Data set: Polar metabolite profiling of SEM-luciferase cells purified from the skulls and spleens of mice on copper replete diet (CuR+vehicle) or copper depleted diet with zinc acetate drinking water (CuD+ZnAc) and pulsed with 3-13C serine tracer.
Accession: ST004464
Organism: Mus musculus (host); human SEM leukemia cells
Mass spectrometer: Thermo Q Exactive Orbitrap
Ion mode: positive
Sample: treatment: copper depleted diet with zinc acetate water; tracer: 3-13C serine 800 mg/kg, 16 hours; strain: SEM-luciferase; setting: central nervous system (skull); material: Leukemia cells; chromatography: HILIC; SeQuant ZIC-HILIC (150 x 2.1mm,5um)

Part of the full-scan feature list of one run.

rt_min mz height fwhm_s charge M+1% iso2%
1.98 240.191 3.8e5 28 - - -
1.98 136.086 3.7e5 8 - - -
1.98 227.161 3.5e5 26 - - -
1.98 150.062 3.5e5 20 - - -
1.98 736.400 3.1e5 10 - - -
1.98 473.054 3.0e5 9 - - -
1.98 314.257 2.9e5 25 - - -
1.98 379.230 2.9e5 13 - - -
1.98 326.240 2.9e5 21 - - -
1.98 740.431 2.7e5 10 - - -
1.98 600.434 2.5e5 8 - - -
1.98 251.194 2.5e5 12 - - -
1.98 255.189 2.3e5 11 - - -
1.98 415.189 2.3e5 13 - - -
1.98 328.234 2.2e5 16 - - -
2.00 336.297 7.1e5 25 - - -
2.00 355.998 6.4e5 13 - - -
2.00 522.322 5.5e5 18 - - -
2.00 304.288 4.4e5 52 - - -
2.00 286.192 4.3e5 17 - - -
2.00 378.968 4.0e5 15 - - -
2.00 181.158 3.6e5 28 - - -
2.00 267.188 3.5e5 26 - - -
2.00 288.244 3.4e5 24 - - -
2.00 247.221 3.1e5 23 - - -
2.00 316.198 2.9e5 26 - - -
2.00 399.336 2.2e5 7 - - -
2.02 250.057 6.0e5 13 - - -
2.02 386.213 5.1e5 16 - - -
2.02 258.199 4.6e5 26 - - -
2.02 544.305 4.1e5 17 - - -
2.02 293.186 3.8e5 26 - - -
2.02 357.220 3.3e5 23 - - -
2.02 286.228 3.3e5 21 - - -
2.02 294.195 3.2e5 13 - - -
2.02 317.266 3.2e5 17 - - -
2.02 274.193 2.8e5 20 - - -
2.02 394.310 2.7e5 13 - - -
2.02 278.085 2.6e5 13 - - -
2.02 223.166 2.3e5 12 - - -
2.02 442.338 2.3e5 26 - - -
2.02 506.224 2.3e5 15 - - -
2.02 675.643 2.3e5 30 - - -
2.04 648.346 6.6e5 15 1 38 -
2.04 208.168 5.9e5 25 - - -
2.04 163.147 5.0e5 22 - - -
2.04 481.020 3.5e5 9 - - -
2.04 525.341 3.2e5 20 - - -
2.04 191.142 2.8e5 24 - - -
2.04 245.169 2.8e5 8 - - -
2.04 225.193 2.5e5 21 - - -
2.04 237.180 2.5e5 10 - - -
2.04 378.338 2.1e5 9 - - -
2.04 489.332 1.9e5 10 - - -
2.06 517.088 4.1e5 9 - - -
2.06 123.116 2.5e5 21 - - -
2.07 250.172 5.1e5 31 - - -
2.07 314.184 3.4e5 17 - - -
2.07 269.130 3.0e5 22 - - -
2.07 191.163 2.8e5 5 - - -
2.07 284.176 2.7e5 9 - - -
2.07 173.132 2.6e5 32 - - -
2.07 181.121 2.5e5 15 - - -
2.07 368.261 2.5e5 21 - - -
2.09 180.174 7.5e5 18 - - -
2.09 192.137 7.1e5 17 - - -
2.09 118.065 6.5e5 48 - - -
2.09 348.048 6.3e5 10 - - -
2.09 372.292 5.6e5 16 - - -
2.09 295.200 5.2e5 20 - - -
2.09 344.263 3.5e5 24 - - -
2.09 427.071 3.4e5 5 - - -
2.09 371.307 3.1e5 20 - - -
2.09 184.169 3.0e5 40 - - -
2.09 340.196 3.0e5 29 - - -
2.09 297.123 2.8e5 77 - - -
2.09 167.106 2.8e5 39 - - -
2.09 272.178 2.5e5 13 - - -
2.09 225.145 2.5e5 13 - - -
2.09 362.237 2.1e5 8 - - -
2.11 328.096 4.4e5 53 - - -
2.11 288.218 4.2e5 14 - - -
2.11 259.230 3.0e5 17 - - -
2.11 301.273 2.7e5 23 - - -
2.11 290.259 2.2e5 17 - - -
2.13 445.026 7.2e5 10 - - -
2.13 236.043 4.8e5 10 - - -
2.13 296.232 4.5e5 14 - - -
2.13 274.249 3.6e5 17 - - -
2.13 233.074 3.5e5 9 - - -
2.13 310.211 3.4e5 22 - - -
2.13 252.151 3.3e5 9 - - -
2.13 240.227 3.0e5 14 - - -
2.13 149.132 2.8e5 8 - - -
2.13 121.101 2.8e5 45 - - -
2.13 500.276 2.4e5 12 - - -
2.13 197.153 2.2e5 8 - - -
2.15 472.246 6.9e5 13 - - -
2.15 350.310 4.3e5 56 - - -
2.15 329.230 3.6e5 13 - - -
2.15 243.093 3.5e5 13 - - -
2.15 195.137 3.3e5 36 - - -
2.15 240.155 3.1e5 12 - - -
2.15 211.095 3.1e5 20 - - -
2.15 240.092 2.7e5 15 - - -
2.15 273.159 2.6e5 8 - - -
2.15 234.144 2.3e5 8 - - -
2.15 461.332 2.1e5 18 - - -
2.17 303.216 3.3e5 8 - - -
2.17 228.155 3.0e5 41 - - -
2.17 316.209 2.6e5 6 - - -
2.17 115.075 2.0e5 13 - - -
2.17 261.060 2.0e5 6 - - -
2.19 216.156 7.1e5 9 - - -
2.19 258.162 5.0e5 15 - - -
2.19 238.197 4.5e5 13 - - -
2.19 219.054 4.3e5 9 - - -
2.19 372.240 3.8e5 8 - - -
2.19 261.209 3.7e5 7 - - -
2.19 313.955 3.0e5 6 - - -
2.19 244.148 2.7e5 47 - - -
2.19 246.164 2.6e5 8 - - -
2.19 215.180 2.3e5 23 - - -
2.19 186.148 2.3e5 22 - - -
2.19 220.130 2.2e5 9 - - -
2.19 274.157 2.0e5 9 - - -
2.19 183.101 2.0e5 21 - - -
2.19 290.186 1.8e5 9 - - -
2.21 328.219 7.4e5 7 - - -
2.21 242.170 6.3e5 29 - - -
2.21 224.025 5.7e5 8 - - -
2.21 180.101 4.9e5 22 - - -
2.21 123.080 4.6e5 48 - - -
2.21 428.224 3.8e5 9 - - -
2.21 243.201 3.5e5 12 - - -
2.21 256.148 2.9e5 13 - - -
2.21 223.151 2.8e5 8 - - -
2.21 371.209 2.6e5 10 - - -
2.21 287.223 2.6e5 29 - - -
2.21 170.153 2.6e5 6 - - -
2.21 288.171 2.4e5 13 - - -
2.21 214.142 2.1e5 7 - - -
2.21 257.216 2.0e5 12 - - -
2.21 137.096 2.0e5 9 - - -
2.21 442.338 2.0e5 45 - - -
2.23 135.101 4.2e5 28 - - -
2.23 195.076 3.9e5 13 - - -
2.23 288.207 3.6e5 39 - - -
2.23 158.117 2.5e5 45 - - -
2.31 283.020 4.7e5 12 - - -
2.31 156.138 4.2e5 36 - - -
2.31 184.132 3.3e5 33 - - -
2.31 568.958 2.4e5 13 - - -
2.32 117.065 7.4e5 3 - - -
2.32 127.086 7.3e5 7 - - -
2.32 145.096 6.9e5 3 - - -
2.32 410.352 6.8e5 154 - - -
2.32 156.076 6.6e5 5 - - -
2.32 125.082 5.4e5 7 - - -
2.32 129.102 4.9e5 6 - - -
2.32 176.139 4.4e5 30 - - -
2.32 111.055 4.1e5 7 - - -
2.32 196.096 2.8e5 25 - - -
2.32 426.346 2.7e5 54 - - -
2.32 117.102 2.4e5 71 - - -
2.32 261.123 2.2e5 7 - - -
2.32 114.110 2.2e5 37 - - -
2.32 356.263 1.9e5 25 - - -
2.34 148.086 6.6e5 3 - - -
2.34 138.066 6.5e5 5 - - -
2.34 174.148 4.6e5 16 - - -
2.34 310.237 4.4e5 13 - - -
2.34 308.941 3.8e5 32 - - -
2.34 104.107 3.3e5 52 - - -
2.34 159.112 3.3e5 62 - - -
2.34 274.266 2.9e5 25 - - -
2.34 247.160 2.7e5 21 - - -
2.34 234.072 2.0e5 14 - - -
2.34 210.011 1.9e5 6 - - -
2.36 208.014 6.7e5 10 - - -
2.36 812.512 2.6e5 7 - - -
2.36 814.655 2.3e5 15 - - -
2.36 796.552 2.1e5 16 - - -
2.36 478.935 1.8e5 8 - - -
2.38 212.147 6.7e5 14 - - -
2.38 217.101 4.1e5 16 - - -
2.38 133.085 2.5e5 20 - - -
2.38 774.568 2.4e5 7 - - -
2.38 730.540 2.4e5 27 - - -
2.38 794.536 2.2e5 14 - - -
2.38 301.273 2.0e5 9 - - -
2.38 123.040 2.0e5 33 - - -
2.38 769.562 2.0e5 8 - - -
2.38 538.485 2.0e5 8 - - -
2.38 621.406 1.6e5 10 - - -
2.40 156.080 4.9e5 16 - - -
2.40 366.057 4.8e5 16 - - -
2.40 443.279 4.3e5 22 - - -
2.40 462.940 3.8e5 13 - - -
2.40 429.264 3.5e5 33 - - -
